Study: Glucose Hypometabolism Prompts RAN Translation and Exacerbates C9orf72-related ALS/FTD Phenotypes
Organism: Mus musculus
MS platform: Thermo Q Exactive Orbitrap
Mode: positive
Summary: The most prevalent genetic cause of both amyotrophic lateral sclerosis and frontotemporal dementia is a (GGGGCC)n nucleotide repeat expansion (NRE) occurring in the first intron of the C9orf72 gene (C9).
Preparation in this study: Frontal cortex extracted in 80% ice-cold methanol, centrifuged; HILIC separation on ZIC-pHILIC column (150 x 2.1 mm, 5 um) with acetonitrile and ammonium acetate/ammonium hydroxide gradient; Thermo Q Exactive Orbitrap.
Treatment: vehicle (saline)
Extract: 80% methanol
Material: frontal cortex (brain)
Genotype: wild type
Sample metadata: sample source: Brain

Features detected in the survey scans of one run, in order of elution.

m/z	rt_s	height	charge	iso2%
252.971	896	2.6e4	-	-
306.074	899	5.9e4	-	-
215.015	900	4.0e5	1	-
165.050	901	7.1e4	-	-
405.198	904	2.6e4	-	-
229.031	905	3.0e4	-	-
261.120	905	2.7e4	-	-
446.082	906	6.1e4	-	-
424.100	908	5.1e5	1	4
378.113	908	2.6e4	-	-
88.075	909	1.8e5	-	-
988.642	909	3.2e4	-	-
74.060	910	1.7e5	-	-
163.127	910	2.9e4	-	-
212.084	910	2.6e4	-	-
508.043	911	3.9e4	-	-
486.061	913	1.6e5	1	-
542.056	913	2.9e4	-	-
74.071	915	4.6e4	-	-
164.136	917	4.8e5	-	-
640.043	917	1.3e5	1	-
175.142	917	2.8e4	-	-
180.101	917	2.7e4	-	-
175.129	918	1.3e5	-	-
175.102	918	4.3e4	-	-
140.081	918	3.7e4	-	-
175.136	918	2.8e4	-	-
175.125	919	1.9e5	-	-
172.133	919	4.1e4	-	-
157.108	919	2.9e4	-	-
253.095	920	2.5e4	-	-
158.092	922	3.1e5	1	-
163.139	922	3.7e4	-	-
355.085	922	2.9e4	-	-
116.070	923	3.0e5	-	-
197.100	923	2.7e5	1	-
322.991	923	9.6e4	-	-
344.973	923	9.0e4	-	-
219.082	923	7.4e4	-	-
70.065	923	4.1e4	-	-
340.018	924	5.7e5	1	-
130.097	924	2.3e5	-	-
386.205	924	1.8e5	1	-
184.096	924	4.3e4	-	-
260.171	925	1.3e5	1	-
175.105	925	5.1e4	-	-
270.147	925	3.4e4	-	-
295.077	925	3.0e4	-	-
122.076	927	6.2e4	-	-
523.996	929	1.9e5	1	-
130.589	929	7.4e4	-	-
89.059	929	7.2e4	-	-
164.136	930	5.0e5	-	-
163.127	930	3.7e4	-	-
358.028	932	6.8e4	-	-
189.134	934	1.9e5	1	-
341.002	934	8.9e4	-	-
163.139	937	4.0e4	-	-
545.978	938	2.7e4	-	-
136.061	941	5.7e5	-	-
112.087	942	5.1e5	1	-
127.097	942	6.0e4	-	-
406.144	944	9.9e4	1	-
173.103	945	4.8e4	-	-
90.091	946	1.2e5	-	-
175.112	946	7.9e4	-	-
143.081	946	6.0e4	-	-
188.127	946	2.8e4	-	-
163.125	950	3.9e4	-	-
598.066	951	8.7e4	1	-
257.098	953	3.0e4	-	-
392.128	953	2.9e4	-	-
603.021	953	2.6e4	-	-
405.008	953	2.5e4	-	-
163.139	955	3.8e4	-	-
322.909	966	3.6e4	-	-
142.948	967	1.2e5	-	-
220.924	970	4.3e4	-	-
250.037	970	2.6e4	-	-
116.081	972	3.7e4	-	-
204.119	978	8.7e4	-	-
183.974	984	4.4e4	-	-
163.139	999	4.0e4	-	-
163.139	1004	3.2e4	-	-
128.953	1007	3.4e5	-	-
144.927	1007	5.3e4	-	-
168.945	1009	6.2e4	-	-
186.995	1009	3.6e4	-	-
164.929	1011	9.2e4	-	-
104.992	1011	6.9e4	-	-
146.165	1016	7.5e4	-	-
105.042	1018	5.0e5	-	-
393.296	1023	5.1e4	-	-
250.050	1024	8.4e4	-	-
136.061	1026	4.5e5	-	-
344.057	1027	2.6e5	1	-
555.144	1027	4.8e4	-	-
388.021	1027	2.8e4	-	-
304.065	1027	2.7e4	-	-
106.045	1027	2.6e4	-	-
